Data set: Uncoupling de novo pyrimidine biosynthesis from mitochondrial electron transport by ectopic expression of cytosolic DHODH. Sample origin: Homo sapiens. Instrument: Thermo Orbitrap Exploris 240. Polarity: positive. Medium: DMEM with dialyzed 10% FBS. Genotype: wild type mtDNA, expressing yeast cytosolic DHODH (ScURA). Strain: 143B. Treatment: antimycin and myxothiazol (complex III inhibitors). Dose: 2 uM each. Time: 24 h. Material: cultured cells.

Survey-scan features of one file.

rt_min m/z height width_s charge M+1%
5.22 132.104 8.6e4 4 - -
5.24 220.118 2.0e5 5 - -
5.24 166.053 1.2e5 6 - -
5.24 99.055 1.1e5 4 - -
5.25 195.052 1.0e5 34 - -
5.25 315.159 1.0e5 47 - -
5.27 238.012 1.3e5 58 - -
5.28 212.098 2.4e5 6 - -
5.30 261.145 1.3e5 47 - -
5.31 173.092 9.1e5 22 1 9
5.33 119.090 1.0e6 8 - -
5.35 146.027 9.4e4 58 - -
5.35 196.044 7.3e4 37 - -
5.36 227.114 1.7e5 41 - -
5.36 212.089 1.2e5 39 - -
5.36 367.144 8.3e4 20 - -
5.41 286.661 7.0e4 8 - -
5.42 212.090 1.7e5 7 - -
5.44 177.087 7.8e4 40 - -
5.45 257.124 1.2e5 39 - -
5.45 301.111 7.7e4 17 - -
5.47 373.138 1.0e5 21 - -
5.48 244.079 4.3e5 34 - -
5.48 195.123 4.1e5 18 - -
5.48 119.083 2.5e5 6 - -
5.48 216.030 2.4e5 38 - -
5.48 162.050 2.4e5 9 - -
5.48 270.106 7.9e4 17 - -
5.50 194.048 1.0e6 15 - -
5.50 203.139 3.2e5 18 - -
5.50 195.088 2.6e5 34 - -
5.50 220.118 2.0e5 6 - -
5.50 105.074 2.0e5 102 - -
5.50 286.238 7.8e4 22 - -
5.50 228.123 6.9e4 21 - -
5.50 262.144 6.9e4 19 - -
5.50 430.255 6.8e4 19 - -
5.50 339.621 6.7e4 7 - -
5.53 118.104 9.0e4 9 - -
5.55 118.092 1.0e5 11 - -
